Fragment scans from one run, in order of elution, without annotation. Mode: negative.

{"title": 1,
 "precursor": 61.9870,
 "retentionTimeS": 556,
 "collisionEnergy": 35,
 "mz": [61.987, 61.995],
 "intensity": [100, 21]}

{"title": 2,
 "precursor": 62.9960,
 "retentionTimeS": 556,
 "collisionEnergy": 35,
 "mz": [62.996],
 "intensity": [100]}

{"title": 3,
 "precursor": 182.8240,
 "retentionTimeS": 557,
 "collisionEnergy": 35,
 "mz": [182.824, 80.916, 78.918],
 "intensity": [100, 60, 56]}

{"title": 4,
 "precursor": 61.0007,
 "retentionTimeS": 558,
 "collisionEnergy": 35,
 "mz": [60.992],
 "intensity": [100]}

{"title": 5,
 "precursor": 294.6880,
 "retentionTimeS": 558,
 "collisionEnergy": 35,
 "mz": [294.688, 78.918, 80.916],
 "intensity": [100, 38, 20]}

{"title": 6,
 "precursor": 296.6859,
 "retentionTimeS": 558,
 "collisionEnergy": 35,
 "mz": [296.686, 80.916, 78.918],
 "intensity": [100, 38, 23]}

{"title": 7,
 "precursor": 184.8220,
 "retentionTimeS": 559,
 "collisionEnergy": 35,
 "mz": [80.916, 184.822],
 "intensity": [100, 92]}

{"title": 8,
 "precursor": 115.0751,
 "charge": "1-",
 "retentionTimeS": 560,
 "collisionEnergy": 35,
 "mz": [115.075, 71.049, 71.013, 73.039, 74.993, 87.921, 89.013, 78.870, 82.895, 63.924],
 "intensity": [100, 20, 18, 15, 7, 7, 6, 6, 5, 5]}

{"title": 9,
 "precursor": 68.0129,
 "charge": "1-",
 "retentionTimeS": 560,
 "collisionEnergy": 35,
 "mz": [68.013, 50.002, 65.997, 54.258, 65.320, 64.730, 52.422, 53.131],
 "intensity": [100, 38, 4, 1, 1, 1, 1, 1]}

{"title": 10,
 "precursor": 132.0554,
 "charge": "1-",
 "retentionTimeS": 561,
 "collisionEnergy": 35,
 "mz": [132.056, 91.029, 67.029, 105.045, 81.045, 65.013, 93.000, 64.018, 66.890, 87.031, 89.113],
 "intensity": [100, 99, 73, 30, 20, 17, 9, 5, 4, 4, 4]}

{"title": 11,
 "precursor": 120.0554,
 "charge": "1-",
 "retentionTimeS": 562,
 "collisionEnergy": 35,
 "mz": [120.056, 80.916, 79.029, 93.008, 114.044, 52.045, 66.034, 65.013, 70.909],
 "intensity": [100, 36, 4, 3, 2, 2, 2, 2, 2]}

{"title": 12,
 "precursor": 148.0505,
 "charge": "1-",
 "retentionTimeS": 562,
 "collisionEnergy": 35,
 "mz": [148.051, 146.097, 92.049, 106.040, 65.997, 106.890],
 "intensity": [100, 54, 42, 30, 24, 12]}

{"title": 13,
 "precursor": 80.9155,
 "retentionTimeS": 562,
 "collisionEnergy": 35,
 "mz": [80.916],
 "intensity": [100]}

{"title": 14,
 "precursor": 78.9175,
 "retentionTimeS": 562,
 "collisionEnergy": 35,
 "mz": [78.918],
 "intensity": [100]}

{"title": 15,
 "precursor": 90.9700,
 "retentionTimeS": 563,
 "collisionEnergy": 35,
 "mz": [90.970, 74.990, 50.002, 75.961, 59.966, 64.018, 65.013, 74.909],
 "intensity": [100, 20, 14, 3, 3, 3, 1, 1]}

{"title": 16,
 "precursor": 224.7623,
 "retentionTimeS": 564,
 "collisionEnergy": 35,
 "mz": [224.762, 80.916, 78.918, 216.270, 184.822],
 "intensity": [100, 9, 4, 1, 1]}

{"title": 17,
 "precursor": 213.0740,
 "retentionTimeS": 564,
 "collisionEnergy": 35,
 "mz": [213.078, 64.969, 149.116, 63.961, 147.100, 142.004, 93.053, 141.001, 92.049, 136.043, 157.015, 137.046, 156.012, 65.968, 148.112, 146.097, 66.965],
 "intensity": [100, 21, 12, 10, 7, 5, 4, 3, 3, 3, 2, 2, 2, 2, 1, 1, 1]}

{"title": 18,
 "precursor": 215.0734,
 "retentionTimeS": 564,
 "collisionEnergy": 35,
 "mz": [215.073, 66.965, 149.115, 65.957, 78.918, 147.100, 144.000, 144.008, 142.996, 93.053, 159.011, 138.039, 92.049, 185.056, 141.066, 158.007, 139.042, 80.916, 171.019, 64.969, 148.961, 171.101],
 "intensity": [100, 21, 12, 11, 9, 8, 5, 4, 4, 3, 3, 2, 2, 2, 2, 1, 1, 1, 1, 1, 1, 1]}

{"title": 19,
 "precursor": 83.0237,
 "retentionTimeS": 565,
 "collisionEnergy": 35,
 "mz": [83.024, 65.013, 66.958],
 "intensity": [100, 1, 1]}

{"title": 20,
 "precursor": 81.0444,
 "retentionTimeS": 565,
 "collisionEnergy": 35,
 "mz": [80.916],
 "intensity": [100]}

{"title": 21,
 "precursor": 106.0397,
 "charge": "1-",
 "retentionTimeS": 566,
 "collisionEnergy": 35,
 "mz": [106.040, 65.013, 64.018, 59.995, 103.919, 79.029],
 "intensity": [100, 15, 11, 6, 1, 1]}

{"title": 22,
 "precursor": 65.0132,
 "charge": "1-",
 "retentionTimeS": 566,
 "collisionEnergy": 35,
 "mz": [65.013, 64.005, 64.969],
 "intensity": [100, 2, 1]}

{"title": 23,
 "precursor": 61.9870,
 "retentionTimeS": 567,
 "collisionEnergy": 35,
 "mz": [61.987, 61.995],
 "intensity": [100, 19]}

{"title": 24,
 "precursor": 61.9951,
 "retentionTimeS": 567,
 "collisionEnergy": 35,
 "mz": [61.987, 61.995],
 "intensity": [100, 20]}

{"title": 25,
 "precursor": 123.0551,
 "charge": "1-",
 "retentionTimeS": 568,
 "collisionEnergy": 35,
 "mz": [81.045, 123.055, 82.029, 64.018, 58.029, 82.040, 65.013, 96.044, 56.995, 95.060, 95.013],
 "intensity": [100, 95, 26, 23, 17, 13, 12, 9, 7, 7, 6]}

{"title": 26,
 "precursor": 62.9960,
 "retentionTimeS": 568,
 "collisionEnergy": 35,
 "mz": [62.996],
 "intensity": [100]}

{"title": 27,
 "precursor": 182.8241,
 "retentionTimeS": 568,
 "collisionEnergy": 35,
 "mz": [182.824, 80.916, 78.918],
 "intensity": [100, 59, 58]}

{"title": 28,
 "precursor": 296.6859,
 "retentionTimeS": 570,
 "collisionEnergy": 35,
 "mz": [296.686, 80.916, 78.918],
 "intensity": [100, 39, 25]}

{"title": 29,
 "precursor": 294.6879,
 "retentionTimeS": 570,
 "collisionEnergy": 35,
 "mz": [294.688, 78.918, 80.916],
 "intensity": [100, 40, 23]}

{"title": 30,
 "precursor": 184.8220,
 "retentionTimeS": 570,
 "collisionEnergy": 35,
 "mz": [80.916, 184.822, 78.918],
 "intensity": [100, 93, 2]}

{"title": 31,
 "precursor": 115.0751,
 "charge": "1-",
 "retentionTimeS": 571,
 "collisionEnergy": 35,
 "mz": [115.075, 71.013, 71.049, 73.040, 97.930, 57.957],
 "intensity": [100, 20, 14, 13, 9, 8]}

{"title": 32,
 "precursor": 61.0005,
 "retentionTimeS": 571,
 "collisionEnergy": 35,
 "mz": [60.992],
 "intensity": [100]}

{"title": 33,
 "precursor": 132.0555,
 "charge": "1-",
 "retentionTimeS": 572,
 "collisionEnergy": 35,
 "mz": [91.029, 132.056, 67.029, 105.045, 81.045, 65.013, 64.018, 77.013, 90.016, 50.002, 90.034, 61.951, 107.082, 71.969, 61.991],
 "intensity": [100, 93, 81, 39, 23, 15, 8, 6, 3, 3, 3, 3, 3, 2, 2]}

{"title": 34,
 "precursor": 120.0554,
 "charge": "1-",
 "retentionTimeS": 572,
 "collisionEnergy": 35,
 "mz": [120.056, 80.916, 79.029, 65.013, 65.997, 93.008, 61.987],
 "intensity": [100, 25, 4, 3, 3, 2, 2]}

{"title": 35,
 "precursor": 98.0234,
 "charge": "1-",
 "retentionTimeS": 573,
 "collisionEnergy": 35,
 "mz": [98.024, 66.093, 70.029, 58.894],
 "intensity": [100, 4, 3, 3]}

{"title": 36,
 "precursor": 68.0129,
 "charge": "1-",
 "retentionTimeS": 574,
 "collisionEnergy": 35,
 "mz": [68.013, 50.002, 65.997, 59.977],
 "intensity": [100, 35, 3, 1]}

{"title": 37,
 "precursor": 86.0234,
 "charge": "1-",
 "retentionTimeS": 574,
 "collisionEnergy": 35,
 "mz": [86.024, 63.943, 63.889],
 "intensity": [100, 13, 11]}

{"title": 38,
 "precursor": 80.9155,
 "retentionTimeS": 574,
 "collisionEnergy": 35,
 "mz": [80.916],
 "intensity": [100]}

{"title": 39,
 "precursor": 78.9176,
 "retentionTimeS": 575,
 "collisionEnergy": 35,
 "mz": [78.918],
 "intensity": [100]}

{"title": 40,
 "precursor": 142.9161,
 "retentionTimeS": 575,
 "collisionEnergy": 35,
 "mz": [80.916],
 "intensity": [100]}

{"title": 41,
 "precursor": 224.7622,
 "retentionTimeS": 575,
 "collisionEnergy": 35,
 "mz": [224.762, 80.916, 78.918, 184.822],
 "intensity": [100, 9, 5, 1]}

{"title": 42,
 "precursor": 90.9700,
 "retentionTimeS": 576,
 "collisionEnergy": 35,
 "mz": [90.970, 50.002, 74.990, 64.018, 75.961, 59.966, 65.013, 86.036, 57.071],
 "intensity": [100, 19, 15, 4, 3, 3, 1, 1, 1]}

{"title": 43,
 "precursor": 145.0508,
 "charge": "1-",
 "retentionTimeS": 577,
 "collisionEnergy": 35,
 "mz": [118.040, 145.051, 77.013, 101.060, 65.013, 106.015, 106.938, 58.903],
 "intensity": [100, 33, 14, 12, 5, 5, 5, 4]}

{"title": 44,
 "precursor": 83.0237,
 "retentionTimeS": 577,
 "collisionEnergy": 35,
 "mz": [83.024, 65.013, 66.958, 56.000],
 "intensity": [100, 1, 1, 1]}

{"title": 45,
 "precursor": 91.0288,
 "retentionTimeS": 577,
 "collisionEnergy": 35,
 "mz": [91.029, 74.990, 50.002, 64.018, 75.961, 59.966, 65.013, 59.013, 75.883, 75.037],
 "intensity": [100, 21, 21, 4, 4, 3, 3, 1, 1, 1]}

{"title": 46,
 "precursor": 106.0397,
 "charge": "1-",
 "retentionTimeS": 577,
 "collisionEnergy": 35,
 "mz": [106.040, 65.013, 64.018, 59.995, 79.029, 103.919, 76.905],
 "intensity": [100, 14, 10, 4, 1, 1, 1]}

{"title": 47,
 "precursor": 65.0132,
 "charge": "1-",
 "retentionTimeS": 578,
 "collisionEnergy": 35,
 "mz": [65.013, 64.005, 64.969, 64.988],
 "intensity": [100, 2, 1, 1]}

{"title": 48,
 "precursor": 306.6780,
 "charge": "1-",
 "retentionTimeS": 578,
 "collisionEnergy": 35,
 "mz": [306.678, 80.916, 78.918, 202.820, 218.260, 226.760, 182.824],
 "intensity": [100, 66, 38, 6, 4, 2, 2]}

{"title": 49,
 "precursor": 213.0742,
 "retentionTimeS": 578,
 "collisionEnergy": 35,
 "mz": [213.078, 64.969, 149.116, 63.961, 147.100, 142.004, 141.001, 93.053, 92.049, 136.043, 157.015, 137.046, 148.112, 156.011, 65.968, 146.096, 66.965],
 "intensity": [100, 21, 12, 9, 8, 5, 4, 4, 3, 3, 2, 2, 1, 1, 1, 1, 1]}

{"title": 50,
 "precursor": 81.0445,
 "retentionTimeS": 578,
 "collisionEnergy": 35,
 "mz": [80.916],
 "intensity": [100]}

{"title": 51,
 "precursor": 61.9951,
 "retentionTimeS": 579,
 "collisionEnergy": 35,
 "mz": [61.987, 61.995],
 "intensity": [100, 20]}

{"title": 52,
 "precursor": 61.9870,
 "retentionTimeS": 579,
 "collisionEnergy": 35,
 "mz": [61.987, 61.995],
 "intensity": [100, 19]}

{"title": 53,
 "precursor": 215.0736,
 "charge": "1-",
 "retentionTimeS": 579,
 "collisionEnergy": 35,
 "mz": [215.074, 66.965, 149.116, 65.957, 78.918, 147.100, 144.000, 144.008, 93.053, 80.916, 142.996, 159.011, 138.038, 92.049, 139.042, 158.007, 185.056, 134.864, 171.019, 148.961, 141.066, 168.841],
 "intensity": [100, 22, 13, 10, 9, 9, 5, 5, 5, 4, 3, 3, 2, 2, 2, 2, 1, 1, 1, 1, 1, 1]}

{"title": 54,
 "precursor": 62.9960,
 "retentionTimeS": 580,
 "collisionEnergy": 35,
 "mz": [62.996, 60.992],
 "intensity": [100, 1]}

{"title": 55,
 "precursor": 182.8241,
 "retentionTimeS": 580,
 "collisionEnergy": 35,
 "mz": [182.824, 80.916, 78.918, 61.987],
 "intensity": [100, 58, 56, 6]}

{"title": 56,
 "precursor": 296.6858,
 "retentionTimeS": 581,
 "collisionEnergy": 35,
 "mz": [296.687, 80.916, 78.918],
 "intensity": [100, 39, 28]}

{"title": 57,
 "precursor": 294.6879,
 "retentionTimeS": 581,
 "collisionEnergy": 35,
 "mz": [294.688, 78.918, 80.916, 219.271],
 "intensity": [100, 38, 21, 1]}

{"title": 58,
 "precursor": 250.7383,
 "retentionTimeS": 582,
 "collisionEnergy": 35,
 "mz": [250.739, 78.918, 80.916],
 "intensity": [100, 46, 38]}

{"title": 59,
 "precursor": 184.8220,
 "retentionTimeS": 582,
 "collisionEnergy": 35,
 "mz": [80.916, 184.822, 61.987],
 "intensity": [100, 86, 19]}

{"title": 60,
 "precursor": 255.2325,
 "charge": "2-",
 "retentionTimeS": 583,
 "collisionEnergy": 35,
 "mz": [255.233, 176.817, 80.916, 219.845, 78.918, 220.073],
 "intensity": [100, 16, 14, 7, 3, 1]}

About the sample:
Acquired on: Q Exactive
Sample: method: HILIC negative mode DDA; run type: blank
Data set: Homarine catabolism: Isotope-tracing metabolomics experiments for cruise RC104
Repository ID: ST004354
